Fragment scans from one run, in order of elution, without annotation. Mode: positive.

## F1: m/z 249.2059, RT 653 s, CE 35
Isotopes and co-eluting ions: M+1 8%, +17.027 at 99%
mass	Height
173.024	100
114.925	31
117.072	12
174.034	11
174.936	8
101.005	7
230.954	6
115.982	2
205.086	2
208.906	1
97.134	1
133.055	1
176.162	1
191.073	1
135.080	1
159.053	1
233.101	1

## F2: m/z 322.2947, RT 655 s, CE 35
mass	Height
268.128	100
276.021	33
280.939	32
279.885	30
276.991	22
282.001	18
275.337	16
305.851	14
304.008	14
305.066	11
303.071	10
278.032	9
293.038	7
249.146	6
260.889	6
190.886	6
149.049	5
292.107	5
299.747	5
287.131	5
294.847	5
302.365	5

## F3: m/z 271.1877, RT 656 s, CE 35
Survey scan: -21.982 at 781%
mass	Height
230.998	100
253.007	61
228.944	45
225.091	27
229.896	19
254.150	17
226.030	16
255.223	13
252.074	13
126.930	7
247.805	6
177.056	6
248.746	5
235.276	5
244.278	5
147.146	5
242.911	5
168.976	5
199.039	4
214.915	4
234.287	4
251.270	4

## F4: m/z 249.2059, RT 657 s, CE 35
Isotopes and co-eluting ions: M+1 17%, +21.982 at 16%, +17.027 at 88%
mass	Height
173.016	100
114.963	29
173.998	13
117.087	12
174.944	6
101.132	6
230.985	4
116.118	3
133.010	1
204.973	1
190.982	1
232.092	1

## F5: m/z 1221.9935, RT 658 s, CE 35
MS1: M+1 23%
mass	Height
1089.924	100
989.921	45
877.950	27
977.964	23
1091.033	20
889.943	20
777.950	12
979.075	10
991.055	9
765.986	8
767.084	8
891.088	6
779.126	5
865.943	4
866.849	4
879.028	4
1092.103	3
858.080	3
665.831	3
958.040	3
745.944	3
774.693	2

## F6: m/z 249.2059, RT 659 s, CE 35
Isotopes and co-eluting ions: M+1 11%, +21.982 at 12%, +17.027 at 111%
mass	Height
172.964	100
114.952	36
174.044	13
117.008	12
100.942	6
175.122	6
231.019	6
208.915	2
132.927	2
233.039	2
205.197	1
191.093	1
117.976	1

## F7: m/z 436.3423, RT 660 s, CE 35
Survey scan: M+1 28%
mass	Height
390.955	100
391.929	24
149.078	1
278.799	1

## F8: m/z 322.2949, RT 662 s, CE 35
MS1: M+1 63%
mass	Height
268.114	100
275.899	60
279.972	45
280.977	42
305.050	32
275.136	23
277.018	20
303.952	19
305.915	17
303.019	16
281.915	14
293.786	10
277.892	8
299.763	8
250.092	7
148.971	6
212.219	6
292.790	6
268.774	5
249.135	5
279.008	4
294.992	4

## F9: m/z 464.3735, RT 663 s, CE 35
mass	Height
446.048	100
418.994	73
447.012	50
417.915	37
444.732	34
423.938	25
422.161	20
416.959	16
434.468	11
350.962	8
269.002	8
390.728	8
391.375	7
425.768	7
402.099	7
422.967	6
447.993	6
420.833	6
352.779	6
327.115	6
370.999	5
252.884	5

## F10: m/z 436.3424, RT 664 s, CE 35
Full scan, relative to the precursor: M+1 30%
mass	Height
390.956	100
392.016	7
149.081	2
278.812	2
418.107	1
417.433	1

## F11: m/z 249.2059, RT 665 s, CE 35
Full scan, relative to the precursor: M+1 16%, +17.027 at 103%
mass	Height
172.983	100
114.966	33
116.974	15
174.029	12
175.074	8
101.082	6
231.016	6
116.047	3
209.070	1
205.010	1
135.000	1
233.067	1

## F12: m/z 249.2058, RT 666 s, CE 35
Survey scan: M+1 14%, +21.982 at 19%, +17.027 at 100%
mass	Height
172.992	100
114.952	31
116.975	11
174.031	10
175.057	7
100.984	7
231.129	5
116.043	3
209.031	2
132.970	2
233.041	2
205.029	1
97.125	1

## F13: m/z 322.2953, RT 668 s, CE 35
mass	Height
268.135	100
275.923	48
305.044	28
274.995	23
281.041	20
277.006	19
280.111	17
305.852	16
281.932	14
304.033	13
303.154	12
277.893	9
293.941	7
269.318	6
295.091	6
190.927	6
297.046	5
212.204	5
293.288	5
164.914	4
287.259	4
265.011	4

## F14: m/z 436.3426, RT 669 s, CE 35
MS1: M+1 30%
mass	Height
390.964	100
392.024	20
149.062	2
418.017	1
260.183	1

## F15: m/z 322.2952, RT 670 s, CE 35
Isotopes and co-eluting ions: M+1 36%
mass	Height
268.252	100
279.916	34
275.325	27
275.947	26
280.879	19
276.988	17
304.907	15
303.895	13
281.881	12
302.890	11
305.921	9
279.211	7
278.031	6
294.924	5
287.163	5
212.196	5
297.072	4
293.208	4
249.123	4
297.752	3
265.075	3
207.229	2

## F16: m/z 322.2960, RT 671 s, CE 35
mass	Height
268.176	100
279.927	29
280.959	27
275.878	27
276.972	22
304.937	19
275.001	19
302.938	15
281.903	15
305.917	14
303.913	12
293.795	11
279.261	10
294.781	5
265.217	5
287.151	4
292.743	3
318.294	3
299.819	3
156.126	2
288.803	2
269.284	2

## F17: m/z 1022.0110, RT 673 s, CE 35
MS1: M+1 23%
mass	Height
889.978	100
778.005	29
790.098	19
891.041	16
677.941	9
779.043	9
666.059	7
757.857	5
667.047	4
791.058	4
565.933	4
555.020	3
779.854	3
443.022	2
454.008	2
892.169	2
646.013	2
870.062	2
679.340	2
770.048	2
566.880	1
687.028	1

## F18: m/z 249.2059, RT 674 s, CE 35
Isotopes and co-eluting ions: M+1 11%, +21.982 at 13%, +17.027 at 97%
mass	Height
173.061	100
114.962	33
117.040	12
174.051	12
175.087	8
230.992	6
100.988	6
133.076	2
190.987	2
118.074	2
97.112	1
232.023	1
209.050	1

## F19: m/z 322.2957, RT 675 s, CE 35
mass	Height
268.109	100
275.899	53
279.895	38
281.072	33
276.855	25
281.982	22
303.978	21
275.093	19
305.023	15
302.931	11
209.159	10
211.958	10
297.763	9
287.208	7
305.975	6
191.115	6
307.853	4
269.223	4
175.137	4
130.047	3
253.800	3
207.170	3

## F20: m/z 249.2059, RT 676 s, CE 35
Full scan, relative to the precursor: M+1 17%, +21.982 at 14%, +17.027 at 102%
mass	Height
173.010	100
114.965	33
174.102	14
117.019	11
100.924	7
175.000	6
231.054	6
208.977	2
132.957	2
205.113	2
233.082	1
191.123	1
176.131	1

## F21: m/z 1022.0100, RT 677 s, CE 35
mass	Height
890.012	100
777.957	32
790.037	21
891.041	18
778.900	10
677.997	8
665.998	6
758.043	5
679.136	4
666.831	4
869.911	3
892.000	2
769.787	2
533.954	2
646.065	2
566.107	2
790.979	2
545.996	2
765.851	1
443.158	1
575.153	1
555.203	1

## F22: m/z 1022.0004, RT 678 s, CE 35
mass	Height
890.031	100
777.898	34
890.959	19
790.036	18
778.988	11
678.007	11
666.121	8
667.137	5
679.024	4
758.102	4
791.091	3
870.008	3
907.909	2
770.197	2
433.880	2
566.029	2
891.968	2
974.425	2
554.160	1
546.012	1
547.309	1
780.093	1

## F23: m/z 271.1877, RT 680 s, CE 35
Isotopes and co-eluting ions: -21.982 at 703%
mass	Height
230.954	100
253.112	77
225.090	46
229.938	40
229.016	34
252.188	32
255.079	14
126.942	11
254.128	11
228.221	9
223.877	8
172.977	8
246.766	8
158.192	7
245.008	6
235.115	6
175.062	6
227.260	6
226.159	5
159.039	5
189.092	5
247.984	5

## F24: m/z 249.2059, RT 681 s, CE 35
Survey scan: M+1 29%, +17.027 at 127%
mass	Height
173.001	100
114.943	34
116.963	16
174.026	12
100.900	6
174.987	6
230.990	5
115.958	2
133.047	2
209.004	2
233.072	2

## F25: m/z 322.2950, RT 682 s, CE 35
mass	Height
268.159	100
275.941	55
280.941	48
279.911	35
275.153	27
303.154	24
304.359	22
281.849	22
306.085	21
276.943	21
305.022	21
293.716	11
299.755	8
279.283	6
212.162	6
250.218	6
292.779	6
265.148	5
297.337	5
277.768	5
249.086	4
149.069	4

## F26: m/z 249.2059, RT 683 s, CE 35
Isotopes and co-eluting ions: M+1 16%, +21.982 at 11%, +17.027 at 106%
mass	Height
173.018	100
114.925	29
117.056	13
174.022	11
175.006	7
101.038	5
230.922	5
132.963	2
231.879	2
115.952	2
232.970	1
191.045	1
208.984	1
118.107	1
135.104	1
205.138	1

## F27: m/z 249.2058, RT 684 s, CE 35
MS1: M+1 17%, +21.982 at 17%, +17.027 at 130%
mass	Height
173.011	100
115.058	33
174.040	12
117.084	11
175.005	8
101.014	6
230.907	4
116.035	2
132.997	1
205.007	1
208.960	1
135.082	1

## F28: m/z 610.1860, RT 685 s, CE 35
mass	Height
355.019	100
356.012	21
266.962	19
284.947	7
267.925	7
281.123	7
221.182	6
370.952	5
282.141	3
576.818	3
298.726	2
251.067	2
416.295	2
415.051	2
473.167	2
268.902	2
390.434	2
579.033	1
372.136	1
264.907	1
489.304	1
563.074	1

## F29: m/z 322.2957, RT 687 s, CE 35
mass	Height
268.082	100
279.890	54
280.864	38
276.090	34
276.959	22
303.146	20
305.066	19
304.163	19
281.820	18
293.744	13
305.926	12
269.034	8
299.962	7
249.080	6
278.860	6
149.051	6
212.022	5
287.327	5
296.219	4
277.788	4
250.245	4
209.145	4

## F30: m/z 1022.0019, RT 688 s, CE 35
mass	Height
889.931	100
778.029	26
790.040	17
890.952	14
779.066	12
677.954	10
666.040	6
791.059	5
565.907	5
758.007	4
870.001	4
667.158	3
780.295	2
442.942	2
891.803	2
553.853	1
657.925	1
554.909	1
678.812	1
516.078	1

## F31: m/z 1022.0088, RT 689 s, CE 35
mass	Height
889.925	100
777.954	32
890.872	21
790.075	18
678.060	9
665.999	8
757.946	6
778.891	6
646.026	5
566.176	3
791.026	3
891.769	3
553.877	3
667.015	2
679.087	2
555.014	2
443.050	2
779.847	2
870.999	2
798.493	2
792.280	1
455.022	1

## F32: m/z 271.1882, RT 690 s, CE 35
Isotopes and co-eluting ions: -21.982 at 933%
mass	Height
230.907	100
253.132	49
229.082	28
224.993	18
229.952	18
252.034	17
226.039	17
126.935	9
209.198	7
243.075	5
250.021	5
135.101	4
248.759	4
147.117	4
227.173	4
217.195	4
199.995	3
170.926	3
256.964	3
206.930	2
247.990	2
240.176	2

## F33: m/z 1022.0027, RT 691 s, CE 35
mass	Height
889.946	100
777.896	36
890.931	27
790.018	23
778.987	13
678.099	9
665.976	7
758.004	6
567.126	4
892.028	4
791.017	3
666.911	3
566.123	2
554.110	2
870.067	2
546.151	1
780.002	1
678.957	1
770.041	1
410.075	1
321.862	1
433.273	1

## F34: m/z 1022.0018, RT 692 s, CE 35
mass	Height
889.931	100
777.880	33
890.996	20
789.870	19
778.976	16
678.021	14
665.934	11
758.063	6
667.060	4
790.694	3
678.972	3
892.039	3
566.064	3
870.028	2
658.038	2
679.858	2
567.122	2
1003.219	2
553.981	2
645.809	2
780.092	1
555.074	1

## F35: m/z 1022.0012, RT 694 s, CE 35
mass	Height
889.982	100
777.957	30
891.050	21
790.060	20
778.950	12
678.048	8
666.127	7
667.065	5
758.096	2
870.017	2
679.074	2
645.986	2
566.095	2
892.229	2
554.989	1
567.070	1
455.198	1
554.170	1
776.064	1
565.484	1
983.363	1

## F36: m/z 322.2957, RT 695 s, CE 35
mass	Height
268.189	100
279.806	36
275.878	34
280.892	30
282.036	29
274.910	25
276.772	16
304.107	15
305.029	13
249.262	9
302.845	8
305.978	7
298.997	7
293.860	5
297.786	5
278.153	4
317.054	3
267.101	3
295.094	3
130.056	3
292.895	3
198.140	3

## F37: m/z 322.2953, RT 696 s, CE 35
mass	Height
268.151	100
279.920	24
305.121	23
281.008	23
275.917	22
303.943	14
276.912	13
302.850	13
306.069	12
281.995	9
275.182	8
297.815	6
293.791	5
250.039	5
258.922	4
156.144	4
279.239	4
212.105	4
307.189	3
149.016	3
130.118	3
251.298	3

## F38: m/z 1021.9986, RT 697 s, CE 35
mass	Height
889.903	100
777.912	43
890.966	25
790.200	14
779.044	10
678.034	9
666.080	7
870.027	6
757.998	4
679.028	4
891.877	3
791.111	2
666.977	2
1002.299	2
769.946	2
421.016	2
545.970	1
646.108	1
780.094	1
973.063	1
907.840	1
343.046	1

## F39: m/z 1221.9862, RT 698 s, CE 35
mass	Height
1089.900	100
990.003	60
877.933	31
1090.928	29
977.973	24
991.031	17
890.064	14
765.945	9
979.023	8
865.970	7
879.028	7
778.098	7
857.892	6
1221.981	5
1091.825	5
891.007	4
745.867	4
766.814	4
958.001	3
867.258	3
971.050	3
654.671	3

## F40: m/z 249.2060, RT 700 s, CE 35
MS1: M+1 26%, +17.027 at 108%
mass	Height
173.016	100
114.927	35
117.064	16
174.054	13
175.028	9
100.987	8
230.878	6
115.936	3
208.783	2
133.067	2
231.771	2
191.053	1
233.059	1
158.958	1
118.033	1

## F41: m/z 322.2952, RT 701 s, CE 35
mass	Height
268.226	100
280.967	67
279.946	56
275.852	41
275.099	32
282.004	31
276.970	27
303.968	20
305.087	13
305.730	11
303.128	10
297.947	9
155.986	9
249.105	8
297.169	8
209.216	6
278.829	5
229.122	5
250.217	4
222.943	4
287.124	4
307.071	4

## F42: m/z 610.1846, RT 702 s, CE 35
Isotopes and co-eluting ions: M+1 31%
mass	Height
355.014	100
356.130	24
267.002	21
281.111	10
221.204	7
370.814	7
415.185	5
268.095	5
285.031	5
251.032	3
576.770	3
590.652	2
282.223	2
298.729	2
594.022	2
371.901	2
416.157	1
474.552	1
564.062	1
567.757	1
269.094	1
563.009	1

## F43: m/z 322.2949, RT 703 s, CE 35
mass	Height
268.243	100
279.879	50
275.932	39
280.947	33
276.986	23
281.848	19
275.071	17
305.216	9
277.959	8
305.970	7
249.095	7
302.669	5
223.235	4
294.318	4
204.973	4
295.054	4
212.189	3
130.120	3
261.131	3
175.154	3
300.071	3
244.940	3

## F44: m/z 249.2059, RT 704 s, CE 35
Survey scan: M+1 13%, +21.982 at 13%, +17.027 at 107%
mass	Height
172.974	100
114.979	34
117.092	12
174.063	9
174.973	8
101.108	6
230.936	5
116.054	3
133.037	2
190.978	1
204.991	1
208.933	1
135.013	1
233.040	1

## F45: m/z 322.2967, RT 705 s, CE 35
mass	Height
268.136	100
279.924	48
275.918	35
276.977	32
281.910	28
280.924	26
305.169	19
293.851	19
302.935	19
275.056	18
305.932	15
303.987	12
278.109	11
249.030	8
183.185	8
265.182	6
288.187	6
299.845	6
190.961	6
212.173	5
164.964	5
209.047	4

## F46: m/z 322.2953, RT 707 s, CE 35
mass	Height
268.171	100
280.007	47
275.906	36
281.018	34
303.998	29
275.052	22
305.848	20
276.784	19
281.974	15
305.068	13
302.833	12
296.913	10
156.037	7
248.927	7
190.906	7
294.924	6
278.916	6
212.131	5
277.854	5
287.291	5
148.962	5
147.034	4

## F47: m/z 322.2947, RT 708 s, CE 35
mass	Height
268.097	100
275.999	36
279.974	26
280.891	22
281.821	18
304.121	14
305.061	10
302.997	9
305.922	9
278.801	8
274.969	7
276.945	6
295.090	5
191.162	5
212.221	4
249.995	4
263.019	3
149.131	3
299.015	3
266.223	3
265.239	3
261.097	2

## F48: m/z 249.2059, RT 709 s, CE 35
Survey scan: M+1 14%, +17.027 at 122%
mass	Height
173.039	100
115.005	33
117.050	12
174.026	11
175.069	7
101.006	6
230.987	5
116.056	4
132.977	2
205.025	2
233.001	1
191.222	1
232.078	1
118.143	1

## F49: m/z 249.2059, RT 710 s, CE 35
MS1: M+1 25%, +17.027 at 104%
mass	Height
173.021	100
114.930	33
116.967	13
174.077	11
174.992	8
230.942	7
101.083	5
115.893	4
209.021	2
232.068	1
133.131	1
233.103	1
118.085	1
205.096	1
190.995	1

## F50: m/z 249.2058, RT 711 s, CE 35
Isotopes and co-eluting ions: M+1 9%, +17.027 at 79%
mass	Height
172.984	100
114.965	36
117.130	13
174.031	13
174.988	8
101.033	7
230.977	6
133.013	2
204.974	2
191.107	1
208.845	1

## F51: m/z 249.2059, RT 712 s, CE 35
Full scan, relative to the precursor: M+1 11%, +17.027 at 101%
mass	Height
173.014	100
114.996	33
116.998	11
174.029	10
174.968	7
100.994	6
231.051	6
133.054	2
208.959	2
204.987	2
118.101	1

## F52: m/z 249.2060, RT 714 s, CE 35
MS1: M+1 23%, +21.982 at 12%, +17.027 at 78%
mass	Height
173.019	100
114.946	35
174.044	13
117.040	11
175.031	9
100.955	5
231.035	4
133.019	2
208.976	2
205.124	2
232.931	1
97.021	1
118.098	1
190.939	1
135.030	1

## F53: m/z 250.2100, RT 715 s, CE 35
mass	Height
172.998	100
114.919	34
116.976	13
173.994	10
174.958	9
101.067	7
231.002	5
116.069	5
205.000	2
133.120	2
233.019	2
209.048	1
190.841	1
135.077	1

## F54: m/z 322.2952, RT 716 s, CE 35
mass	Height
268.193	100
280.960	39
275.915	34
279.803	27
281.863	22
275.011	20
276.901	19
305.082	16
303.334	13
305.953	13
304.173	12
293.941	7
277.881	7
249.198	6
294.832	5
190.898	5
292.921	4
297.823	4
251.082	3
310.119	3
212.051	3
282.850	3

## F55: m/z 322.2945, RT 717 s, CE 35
mass	Height
268.167	100
281.016	42
275.930	42
279.906	39
281.924	33
305.006	23
276.929	18
275.009	17
302.969	17
303.810	15
249.152	9
305.948	9
297.729	8
250.082	8
286.958	8
293.743	7
292.763	7
285.804	6
161.152	5
294.881	5
229.114	4
318.430	4

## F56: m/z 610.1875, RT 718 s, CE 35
mass	Height
355.038	100
266.960	25
356.048	22
268.099	7
280.898	7
370.937	6
285.126	6
592.197	5
221.238	4
298.852	4
576.760	3
562.640	2
250.893	2
415.085	2
282.077	2
269.027	2
372.052	2
400.952	1
577.750	1
590.932	1
593.261	1
489.749	1

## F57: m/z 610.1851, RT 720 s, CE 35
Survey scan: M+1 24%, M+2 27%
mass	Height
355.003	100
267.089	33
356.067	25
281.135	10
284.994	9
268.138	7
221.086	7
370.767	4
577.771	3
281.997	2
564.586	2
250.967	2
594.058	2
576.664	2
372.103	2
298.710	2
592.839	2
553.291	1
540.648	1
285.854	1
340.963	1
591.941	1

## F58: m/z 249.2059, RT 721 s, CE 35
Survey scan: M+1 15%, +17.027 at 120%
mass	Height
172.951	100
114.997	35
117.045	12
174.034	10
174.961	7
101.008	6
231.089	5
176.180	1
132.917	1
205.254	1
233.065	1
209.070	1
191.174	1

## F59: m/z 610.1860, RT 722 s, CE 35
mass	Height
355.021	100
356.090	25
266.986	21
281.036	8
370.947	8
268.042	5
562.755	5
221.111	4
284.914	4
414.996	3
563.571	2
282.160	2
339.098	2
585.919	2
251.101	2
592.539	2
285.976	1
593.765	1
577.774	1
265.073	1
239.154	1
341.184	1

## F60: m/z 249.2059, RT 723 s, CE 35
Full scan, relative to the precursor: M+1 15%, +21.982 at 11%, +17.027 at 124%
mass	Height
173.013	100
114.928	36
117.051	13
174.049	10
174.978	8
231.094	6
100.951	6
116.017	4
205.096	2
232.982	2
133.011	2
208.994	2
117.978	2
231.976	1
191.100	1

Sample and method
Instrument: LTQ-FT (Thermo Fisher Scientific)
Sample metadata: blank or medium control
Title: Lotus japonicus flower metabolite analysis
